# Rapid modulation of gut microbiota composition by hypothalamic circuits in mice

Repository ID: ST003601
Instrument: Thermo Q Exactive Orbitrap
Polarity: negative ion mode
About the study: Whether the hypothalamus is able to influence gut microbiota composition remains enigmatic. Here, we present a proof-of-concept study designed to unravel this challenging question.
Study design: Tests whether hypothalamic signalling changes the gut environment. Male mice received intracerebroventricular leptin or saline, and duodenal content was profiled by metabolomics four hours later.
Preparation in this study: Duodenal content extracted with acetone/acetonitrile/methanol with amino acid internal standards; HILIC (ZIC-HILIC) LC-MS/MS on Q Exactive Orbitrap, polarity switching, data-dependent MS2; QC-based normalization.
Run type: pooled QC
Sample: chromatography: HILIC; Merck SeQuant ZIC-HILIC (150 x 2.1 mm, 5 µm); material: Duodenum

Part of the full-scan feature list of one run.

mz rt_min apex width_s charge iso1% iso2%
289.068 16.18 4.7e4 35 - - -
185.094 16.18 4.1e4 58 - - -
84.944 16.18 4.0e4 22 - - -
158.047 16.18 3.5e4 42 - - -
94.012 16.23 6.2e4 444 - - -
113.026 16.23 5.3e4 116 - - -
253.987 16.23 5.1e4 16 - - -
188.934 16.23 3.7e4 74 - - -
142.976 16.28 3.0e4 38 - - -
164.837 16.34 4.4e5 13 - - -
144.031 16.34 9.4e4 51 - - -
231.944 16.34 5.7e4 16 - - -
182.998 16.39 1.1e5 93 - - -
313.239 16.39 9.2e4 32 - - -
181.038 16.39 4.8e4 90 - - -
173.094 16.39 3.6e4 61 - - -
241.092 16.50 4.0e5 16 - - -
219.110 16.50 2.8e5 13 - - -
236.100 16.50 2.2e5 13 - - -
258.082 16.50 1.6e5 13 - - -
273.020 16.50 1.4e5 68 - - -
533.105 16.50 1.0e5 16 - - -
309.079 16.50 9.8e4 13 - - -
187.098 16.50 6.2e4 45 - - -
236.954 16.50 5.8e4 80 - - -
126.021 16.50 4.8e4 235 - - -
140.037 16.50 4.0e4 55 - - -
185.013 16.50 3.9e4 35 - - -
138.032 16.50 3.3e4 16 - - -
132.068 16.50 2.8e4 48 - - -
183.114 16.55 1.3e5 13 - - -
310.932 16.55 2.9e4 23 - - -
134.019 16.60 4.5e4 35 - - -
450.286 16.60 3.7e4 29 - - -
91.028 16.66 4.1e5 61 - - -
255.110 16.66 6.1e4 13 - - -
96.010 16.66 5.6e4 58 - - -
229.938 16.66 3.8e4 55 - - -
75.009 16.71 5.7e5 962 - - -
134.048 16.71 5.6e5 299 - - -
207.052 16.71 5.4e5 13 - - -
241.899 16.71 3.9e5 16 - - -
209.067 16.71 2.4e5 13 - - -
257.819 16.71 2.3e5 13 - - -
146.940 16.71 2.3e5 421 - - -
243.899 16.71 2.2e5 16 - - -
255.822 16.71 2.1e5 13 - - -
192.930 16.71 1.9e5 32 - - -
235.926 16.71 1.7e5 20 - - -
131.036 16.71 1.6e5 19 - - -
148.045 16.71 1.4e5 26 - - -
189.932 16.71 1.3e5 26 - - -
193.036 16.71 1.2e5 23 - - -
123.063 16.71 9.2e4 35 - - -
168.888 16.71 8.8e4 13 - - -
170.872 16.71 8.8e4 23 - - -
146.924 16.71 7.5e4 16 - - -
147.031 16.71 6.8e4 36 - - -
119.036 16.71 6.4e4 55 - - -
197.067 16.71 5.7e4 32 - - -
299.919 16.71 5.6e4 29 - - -
192.067 16.71 4.8e4 222 - - -
117.057 16.71 3.9e4 97 - - -
118.024 16.71 3.7e4 42 - - -
73.030 16.71 3.2e4 32 - - -
136.911 16.71 3.1e4 42 - - -
239.078 16.71 2.9e4 19 - - -
216.877 16.77 5.7e5 16 - - -
191.856 16.77 4.5e5 20 - - -
159.880 16.77 3.9e5 20 - - -
185.866 16.77 2.9e5 20 - - -
161.877 16.77 2.6e5 16 - - -
158.848 16.77 1.9e5 16 - - -
141.869 16.77 1.5e5 20 - - -
166.834 16.77 8.9e4 20 - - -
143.036 16.77 3.4e4 58 - - -
156.068 16.82 4.3e4 16 - - -
229.006 16.87 1.0e5 77 - - -
295.228 16.87 4.1e4 39 - - -
82.947 16.87 3.2e4 77 - - -
235.954 16.93 4.2e5 45 - - -
208.935 16.93 1.3e5 68 - - -
172.959 16.93 1.1e5 32 - - -
232.932 16.93 6.5e4 42 - - -
91.029 16.98 3.6e5 13 - - -
248.887 16.98 4.1e4 19 - - -
289.068 16.98 3.1e4 26 - - -
182.997 17.04 1.1e5 55 - - -
91.017 17.04 9.7e4 23 - - -
145.099 17.04 8.4e4 16 - - -
229.005 17.04 8.0e4 39 - - -
146.973 17.04 6.5e4 132 - - -
178.978 17.04 4.5e4 71 - - -
194.104 17.09 5.3e4 158 - - -
213.911 17.09 5.0e4 32 - - -
121.005 17.09 3.7e4 42 - - -
143.073 17.09 2.9e4 16 - - -
225.100 17.14 5.8e4 29 - - -
190.019 17.14 3.9e4 42 - - -
91.028 17.20 3.8e5 16 - - -
